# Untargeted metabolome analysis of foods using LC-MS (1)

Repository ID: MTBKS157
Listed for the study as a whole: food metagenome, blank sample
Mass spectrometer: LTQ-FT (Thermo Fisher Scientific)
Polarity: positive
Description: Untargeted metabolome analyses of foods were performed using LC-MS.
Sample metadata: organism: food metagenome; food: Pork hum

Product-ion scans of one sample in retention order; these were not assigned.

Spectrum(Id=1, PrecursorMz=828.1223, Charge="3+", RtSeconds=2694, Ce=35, data=[(994.282,100),(1043.579,17),(1093.321,11),(1044.250,8),(496.354,5)])

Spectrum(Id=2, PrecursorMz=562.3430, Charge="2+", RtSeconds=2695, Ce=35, data=[(545.274,100)])

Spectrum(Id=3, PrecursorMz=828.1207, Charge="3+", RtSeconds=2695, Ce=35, data=[(994.368,100),(1043.790,19),(995.197,9),(1093.245,8),(496.367,7),(1044.751,4)])

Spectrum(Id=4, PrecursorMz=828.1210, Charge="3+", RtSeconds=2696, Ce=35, data=[(994.436,100),(995.409,28),(1043.835,20),(1093.400,12),(496.301,11),(1927.737,7),(1044.683,5),(1974.714,5)])

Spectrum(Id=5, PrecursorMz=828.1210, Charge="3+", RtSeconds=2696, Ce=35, data=[(994.300,100),(1043.875,23),(496.340,6),(1093.098,6)])

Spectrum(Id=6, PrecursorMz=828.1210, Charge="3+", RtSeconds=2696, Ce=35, data=[(994.410,100),(995.273,34),(1043.849,17),(1044.863,9),(1976.266,8),(1094.180,7),(496.395,7),(1093.358,6),(663.505,4)])

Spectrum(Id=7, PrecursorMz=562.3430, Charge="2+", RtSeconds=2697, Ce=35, data=[(545.273,100)])

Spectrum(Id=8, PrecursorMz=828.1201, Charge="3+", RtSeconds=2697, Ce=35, data=[(994.307,100),(1043.787,20),(1093.340,10),(496.300,7),(1975.043,5),(1947.055,4),(663.173,4)])

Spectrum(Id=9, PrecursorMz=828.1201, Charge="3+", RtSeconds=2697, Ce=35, data=[(994.375,100),(995.315,55),(1043.922,22),(1954.192,20),(1988.367,18),(1044.813,9),(496.283,9),(1093.824,7),(1943.005,5),(1093.087,5),(663.489,4),(1142.992,4)])

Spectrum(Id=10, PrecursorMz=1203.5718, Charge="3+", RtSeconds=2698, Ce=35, data=[(1906.357,100),(1995.539,82),(1973.673,79),(1933.159,77),(1956.586,62),(1982.601,32),(1979.139,30),(1872.013,14),(1945.660,12),(1962.526,12),(1767.756,11),(1822.386,9),(1997.716,8),(1778.743,8),(1693.039,8),(1397.588,7),(1329.976,7),(1057.442,7),(1459.387,7),(1989.149,7),(1171.824,7),(1294.272,6),(958.666,6),(1968.558,6),(1597.821,6),(1495.785,6),(1948.928,6),(934.597,5)])

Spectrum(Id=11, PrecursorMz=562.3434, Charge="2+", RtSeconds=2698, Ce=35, data=[(545.287,100)])

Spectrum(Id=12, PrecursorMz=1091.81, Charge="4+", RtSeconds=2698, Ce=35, data=[(1127.125,100),(1236.630,52),(1997.942,46),(1274.230,25),(1164.783,25),(1190.136,24),(1263.873,21),(1984.196,19),(1190.951,15),(985.463,14),(1989.435,14),(1866.593,13),(1908.606,11),(1998.871,10),(1127.972,8),(1994.121,8),(1383.881,8),(1925.288,7),(1307.219,7),(1230.639,6),(967.616,6),(1897.335,6),(1062.686,6),(1977.297,5),(1356.155,5),(1121.834,5),(853.571,5),(1186.575,5)])

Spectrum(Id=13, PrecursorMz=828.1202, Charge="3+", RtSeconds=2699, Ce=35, data=[(994.393,100),(995.177,28),(1043.919,19),(995.819,18),(1093.346,11),(496.336,8),(1044.699,8),(1995.948,6),(663.474,6),(1094.289,4)])

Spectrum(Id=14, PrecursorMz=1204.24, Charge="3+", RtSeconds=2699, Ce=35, data=[(1985.336,100),(1972.076,70),(1910.504,38),(1944.324,36),(1992.011,25),(1996.127,23),(1995.023,22),(1935.713,17),(1913.506,14),(1854.462,11),(1760.678,10),(1949.688,10),(1109.025,9),(1179.089,9),(1588.980,9),(1966.704,8),(959.322,8),(1161.004,8),(1057.331,8),(1933.402,7),(1959.591,7),(1311.482,7),(1374.179,7),(1174.638,7),(1181.728,7),(1964.028,7),(1166.297,7),(1716.911,7)])

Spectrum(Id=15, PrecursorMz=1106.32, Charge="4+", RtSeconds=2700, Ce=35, data=[(1236.651,100),(1274.441,97),(1164.962,59),(1190.779,53),(1127.183,48),(1190.150,45),(1042.532,30),(1552.043,26),(1263.805,23),(1988.280,23),(1264.526,23),(1965.760,18),(1299.140,17),(1207.452,17),(1024.560,16),(1420.701,15),(1043.570,15),(1299.819,14),(1993.376,14),(1551.434,11),(1928.917,10),(1355.829,10),(929.430,9),(1356.530,9),(714.442,8),(1912.910,8),(1202.008,8),(1025.644,8)])

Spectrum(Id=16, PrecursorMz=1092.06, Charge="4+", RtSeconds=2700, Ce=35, data=[(1127.301,100),(1236.489,46),(1274.582,32),(1190.490,29),(1165.059,25),(985.466,17),(1973.118,14),(1263.915,13),(1237.193,12),(1968.877,9),(1965.184,9),(1207.218,7),(1999.796,7),(1128.522,7),(1951.755,6),(1201.928,6),(1299.909,6),(1207.990,6),(1273.974,6),(1191.573,6),(1932.920,5),(1421.045,5),(967.457,5),(968.540,5),(1980.567,4),(1329.802,4),(1383.926,4)])

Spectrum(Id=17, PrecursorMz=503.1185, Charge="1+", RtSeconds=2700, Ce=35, data=[(255.063,100),(256.060,78)])

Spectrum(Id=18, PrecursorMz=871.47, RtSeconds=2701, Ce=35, data=[(794.648,100),(607.353,37),(804.524,23),(625.437,22),(508.206,20),(850.859,16),(818.895,15),(819.734,13),(851.645,9),(859.352,8),(526.455,8),(758.910,7),(737.069,7),(838.129,7),(833.648,6),(808.374,6),(850.078,5),(807.450,5),(810.246,4),(743.865,4)])

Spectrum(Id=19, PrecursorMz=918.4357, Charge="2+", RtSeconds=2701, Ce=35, data=[(1009.555,100),(827.337,62),(810.412,19),(817.378,10),(1108.619,10),(900.634,9),(1819.985,9),(860.890,8),(881.917,7),(728.038,7),(809.641,6),(1322.398,6),(1223.026,6),(1451.605,6),(826.368,5),(994.363,5),(613.235,4),(868.982,4)])

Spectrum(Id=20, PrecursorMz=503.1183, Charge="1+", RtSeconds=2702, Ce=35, data=[(256.177,100),(255.075,86)])

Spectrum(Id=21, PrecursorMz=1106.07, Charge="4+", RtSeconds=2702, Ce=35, data=[(1957.921,100),(1236.660,77),(1274.443,63),(1935.039,62),(1190.446,59),(1551.560,47),(1164.830,42),(1991.508,39),(1886.142,38),(1874.829,34),(1127.278,32),(1986.162,25),(1042.530,24),(1299.331,18),(1263.739,17),(1191.396,15),(1264.391,15),(1420.830,13),(1024.506,13),(1971.115,12),(1966.691,10),(1207.468,10),(1025.510,10),(1876.862,10),(1963.955,10),(1356.276,10),(1300.307,9),(1307.382,9)])

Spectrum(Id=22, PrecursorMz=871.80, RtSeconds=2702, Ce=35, data=[(794.822,100),(607.341,32),(625.436,24),(508.111,18),(409.210,9),(608.374,7),(526.360,7),(804.258,6),(851.017,5),(819.197,5),(626.408,5),(717.457,4),(859.328,4),(791.813,4)])

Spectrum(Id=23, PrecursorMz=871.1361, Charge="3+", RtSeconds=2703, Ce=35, data=[(994.299,100),(794.640,30),(1043.802,24),(1950.897,12),(1093.311,11),(1984.178,11),(896.406,9),(607.292,9),(508.199,7),(850.706,6),(1946.295,6),(804.270,6),(625.317,5)])

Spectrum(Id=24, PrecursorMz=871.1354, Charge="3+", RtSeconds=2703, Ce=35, data=[(994.388,100),(794.774,41),(1043.900,25),(995.205,12),(607.304,9),(625.374,6),(1999.531,6),(1093.683,5),(508.211,5),(1044.720,4)])

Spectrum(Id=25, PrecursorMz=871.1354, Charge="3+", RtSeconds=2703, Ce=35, data=[(994.073,100),(1987.531,43),(794.500,38),(1043.554,27),(896.303,17),(850.836,17),(736.719,14),(982.211,14),(819.194,13),(1973.516,11),(607.353,11),(803.907,10),(1999.175,10),(625.384,8),(1093.163,7),(1183.624,6),(892.153,6),(818.254,6),(508.131,6),(1969.236,5),(807.564,5),(800.403,5),(937.906,5),(795.602,5),(804.868,4),(409.016,4)])

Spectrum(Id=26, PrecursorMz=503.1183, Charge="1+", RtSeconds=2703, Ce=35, data=[(255.089,100),(256.058,86)])

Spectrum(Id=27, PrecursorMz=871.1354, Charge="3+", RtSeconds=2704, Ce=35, data=[(994.430,100),(794.973,54),(995.247,36),(1043.869,23),(1044.759,14),(607.323,11),(1093.322,9),(625.333,7),(508.243,6),(1094.102,4)])

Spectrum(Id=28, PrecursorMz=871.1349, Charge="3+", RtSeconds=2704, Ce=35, data=[(994.305,100),(794.695,33),(1043.814,28),(1960.336,14),(1093.304,12),(607.351,11),(1999.532,7),(508.215,6),(1973.372,6),(625.389,6),(1998.336,5),(804.334,5),(896.569,5)])

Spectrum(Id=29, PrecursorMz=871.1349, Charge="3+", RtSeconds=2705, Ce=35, data=[(994.796,100),(994.107,89),(794.792,64),(1043.858,38),(607.326,17),(1982.539,17),(1093.131,13),(1093.855,11),(1973.666,10),(508.201,9),(625.407,8),(1044.664,8),(1987.118,8),(1913.157,5)])

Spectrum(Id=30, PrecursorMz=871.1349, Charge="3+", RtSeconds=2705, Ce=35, data=[(994.092,100),(794.548,34),(1043.661,29),(1093.104,16),(1994.325,15),(804.176,15),(896.207,14),(607.359,12),(850.845,11),(1999.178,10),(1998.085,9),(818.592,8),(625.343,7),(736.964,7),(982.099,7),(819.324,6),(508.293,6),(1191.115,5),(1920.705,4),(892.166,4)])

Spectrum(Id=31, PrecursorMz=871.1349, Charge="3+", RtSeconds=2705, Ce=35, data=[(994.396,100),(794.940,45),(995.255,36),(1044.403,25),(607.420,12),(1043.571,10),(1990.573,10),(1093.332,10),(625.368,7),(508.226,7)])

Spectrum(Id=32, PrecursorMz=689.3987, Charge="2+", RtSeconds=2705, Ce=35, data=[(1131.706,100),(939.587,42),(1132.771,33),(882.637,32),(526.954,26),(478.232,23),(830.648,19),(674.340,18),(669.410,16),(530.217,14),(887.505,11),(848.762,11),(229.078,10),(940.641,10),(1149.786,8),(1052.736,7),(831.670,7),(883.677,6),(421.105,6),(813.142,5),(531.293,4)])

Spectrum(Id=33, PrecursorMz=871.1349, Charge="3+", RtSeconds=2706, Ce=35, data=[(994.116,100),(794.499,27),(1043.560,26),(607.312,11),(896.063,10),(1093.137,9),(804.218,7),(850.631,6),(625.405,6),(1981.367,5),(508.212,5),(736.851,5),(818.884,5),(981.961,5)])

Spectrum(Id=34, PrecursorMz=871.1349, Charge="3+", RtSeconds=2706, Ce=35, data=[(994.812,100),(994.073,55),(794.930,54),(1044.249,27),(607.301,14),(1975.080,14),(1043.538,11),(1093.394,10),(508.195,9),(625.351,8),(995.660,7),(1904.756,7),(1094.153,6),(1045.112,4)])

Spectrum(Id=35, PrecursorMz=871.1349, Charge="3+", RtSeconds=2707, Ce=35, data=[(994.517,100),(995.277,62),(795.125,56),(1043.942,17),(1044.573,17),(607.316,13),(1093.593,8),(625.368,7),(1045.270,7),(508.255,7),(1898.628,5),(608.453,5),(1094.399,4),(859.665,4)])

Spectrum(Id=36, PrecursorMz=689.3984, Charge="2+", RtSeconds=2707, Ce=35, data=[(1131.693,100),(939.609,32),(882.662,31),(830.571,19),(1132.761,19),(478.267,15),(526.866,15),(674.318,12),(229.204,11),(669.453,11),(530.390,11),(1052.697,9),(1149.623,9),(421.142,8),(940.621,8),(883.738,7),(573.493,7),(887.738,6),(646.301,5),(527.483,5),(393.070,5),(496.308,5),(670.906,5),(615.228,4),(831.569,4)])

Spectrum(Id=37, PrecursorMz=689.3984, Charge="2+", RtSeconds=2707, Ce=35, data=[(1131.673,100),(1132.689,49),(939.570,46),(882.589,28),(830.635,26),(940.672,21),(530.272,19),(674.302,17),(883.741,16),(229.167,14),(478.243,14),(669.245,14),(1149.647,10),(526.799,10),(421.098,9),(831.554,8),(1052.808,8),(393.121,7),(566.744,6),(646.051,6),(527.403,6),(1150.721,6),(573.546,6),(887.607,5),(675.468,5),(1133.798,5)])

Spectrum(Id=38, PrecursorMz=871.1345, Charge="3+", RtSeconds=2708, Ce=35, data=[(994.550,100),(995.421,71),(795.174,64),(1044.051,28),(1093.797,18),(1044.807,17),(607.351,13),(625.401,10),(508.269,8),(608.457,6),(626.433,4)])

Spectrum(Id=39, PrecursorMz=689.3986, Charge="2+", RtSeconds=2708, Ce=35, data=[(1131.694,100),(939.600,44),(1132.776,31),(882.606,29),(830.566,20),(526.955,16),(674.461,16),(478.323,16),(669.506,11),(940.765,10),(1149.652,9),(229.089,9),(530.400,7),(421.205,7),(1052.671,7),(573.381,6),(887.672,6),(393.205,6),(883.681,5),(496.338,5),(646.141,5)])

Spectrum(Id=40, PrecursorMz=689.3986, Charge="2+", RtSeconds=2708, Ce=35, data=[(1131.719,100),(1132.691,67),(939.602,48),(882.605,35),(830.572,30),(527.042,26),(674.316,22),(883.544,21),(478.272,21),(940.646,19),(530.274,14),(1133.641,12),(669.528,11),(393.006,10),(831.646,10),(229.176,10),(1149.674,9),(421.155,8),(887.584,7),(573.341,7),(1052.743,6),(576.086,6),(566.580,6),(646.451,6),(848.621,6),(479.399,5),(624.114,5),(670.478,5)])

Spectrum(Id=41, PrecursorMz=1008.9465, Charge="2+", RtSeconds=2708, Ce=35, data=[(1912.948,100),(1997.975,51),(909.477,45),(1884.885,35),(987.434,25),(918.378,22),(991.378,22),(1782.059,19),(1343.482,17),(1952.298,15),(1983.240,15),(1542.618,14),(900.784,13),(1977.897,12),(1922.398,12),(803.346,11),(1963.223,10),(1214.674,10),(828.085,10),(1184.725,10),(1984.318,9),(1974.489,9),(674.260,8),(1672.561,8),(1932.365,8),(1902.785,7),(852.174,7),(1654.674,7)])

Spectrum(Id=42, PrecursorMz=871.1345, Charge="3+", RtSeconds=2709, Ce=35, data=[(995.360,100),(994.680,64),(795.389,56),(1044.788,30),(996.131,12),(607.281,11),(1093.960,10),(1044.070,9),(1988.928,8),(625.422,8),(1094.722,7),(508.276,7),(860.071,6),(608.324,6),(626.345,4)])

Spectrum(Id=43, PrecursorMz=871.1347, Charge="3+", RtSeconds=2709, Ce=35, data=[(994.548,100),(995.332,68),(795.091,52),(1044.311,32),(607.300,15),(1094.296,9),(625.357,9),(1093.466,8),(508.253,8),(1045.229,7),(608.360,5),(1982.862,5)])

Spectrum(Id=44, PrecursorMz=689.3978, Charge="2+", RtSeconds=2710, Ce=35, data=[(1131.634,100),(1132.697,53),(939.618,43),(882.635,37),(830.551,23),(478.234,20),(674.286,20),(940.643,17),(526.839,17),(229.218,15),(883.625,14),(1149.705,13),(1052.767,12),(530.343,12),(669.515,12),(831.612,8),(573.454,8),(675.312,8),(421.173,8),(576.307,7),(1150.723,6),(1053.691,5),(566.312,5),(527.529,5),(1133.846,5),(848.638,5),(646.437,5),(393.128,4)])

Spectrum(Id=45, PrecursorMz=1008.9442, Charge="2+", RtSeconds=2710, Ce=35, data=[(1976.558,100),(1989.917,37),(1885.486,34),(1995.405,31),(1992.351,27),(1935.643,27),(1913.574,23),(1928.778,22),(1166.069,19),(1961.127,18),(1966.180,17),(1870.420,15),(1106.900,15),(1922.968,13),(1999.698,12),(1908.195,12),(1042.312,11),(1827.673,11),(1872.731,10),(1184.014,10),(947.773,10),(997.235,9),(1159.346,9),(920.643,9),(927.590,8),(1486.167,8),(899.634,8),(985.287,8)])

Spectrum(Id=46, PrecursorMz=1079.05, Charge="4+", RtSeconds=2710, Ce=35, data=[(1360.568,100),(1045.546,85),(1020.760,47),(1311.599,47),(1968.602,45),(1949.564,25),(1257.298,21),(1228.003,16),(1980.596,14),(1991.044,14),(1990.038,13),(1041.305,13),(1228.603,12),(1016.254,11),(1042.166,10),(979.442,10),(993.052,10),(1036.531,10),(1251.280,10),(1959.354,9),(1930.583,8),(1004.409,8),(1109.760,8),(1965.246,8),(1229.226,8),(1842.696,7),(1185.411,7),(1354.955,7)])

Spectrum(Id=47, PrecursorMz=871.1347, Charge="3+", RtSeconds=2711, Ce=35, data=[(995.339,100),(795.387,46),(994.572,37),(1044.479,24),(1045.280,10),(607.363,9),(1093.983,8),(625.334,6),(608.381,5),(508.192,5)])

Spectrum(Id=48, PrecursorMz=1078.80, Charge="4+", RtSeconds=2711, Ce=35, data=[(1997.206,100),(1045.492,96),(1020.572,60),(1360.401,59),(1311.425,43),(1914.705,40),(1991.094,35),(1809.609,24),(1973.186,21),(1920.544,21),(1895.789,20),(1988.537,19),(1939.723,19),(1986.379,17),(1964.325,17),(1930.531,16),(1041.636,15),(1016.179,13),(1227.948,13),(1997.955,12),(1056.485,12),(1943.713,10),(1256.915,10),(1312.131,10),(1007.206,9),(1220.555,9),(1162.117,9),(1995.382,9)])

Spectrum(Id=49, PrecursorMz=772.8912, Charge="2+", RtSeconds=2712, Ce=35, data=[(812.353,100),(898.812,72),(941.822,70),(928.901,47),(615.233,43),(927.999,41),(919.383,31),(914.105,29),(920.613,29),(476.888,28),(483.046,25),(949.146,23),(1075.452,23),(470.351,21),(981.229,21),(1315.423,20),(1172.774,20),(726.620,20),(737.302,17),(528.351,17),(535.371,17),(1010.462,16),(742.554,15),(814.631,14),(1311.849,12),(821.339,12),(498.317,12),(366.446,11)])

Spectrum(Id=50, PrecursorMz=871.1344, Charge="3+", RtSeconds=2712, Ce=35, data=[(994.936,100),(795.392,50),(995.811,46),(1044.477,22),(1045.112,10),(1093.968,9),(607.285,9),(625.393,6),(608.335,6),(508.264,6),(1094.762,6),(860.014,5)])

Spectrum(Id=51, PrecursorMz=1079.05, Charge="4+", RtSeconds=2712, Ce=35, data=[(1045.609,100),(1360.672,71),(1311.532,67),(1020.765,44),(1041.280,23),(1981.135,20),(1016.285,17),(979.480,16),(1228.163,15),(1931.192,14),(1888.246,14),(1164.363,10),(1959.520,10),(1156.487,10),(1991.260,9),(1004.135,9),(1013.561,8),(1985.047,7),(1273.151,7),(1084.368,7),(992.906,6),(1251.419,6),(984.121,6),(1920.841,6),(1109.760,6),(1257.219,6),(1245.126,6),(1305.931,6)])
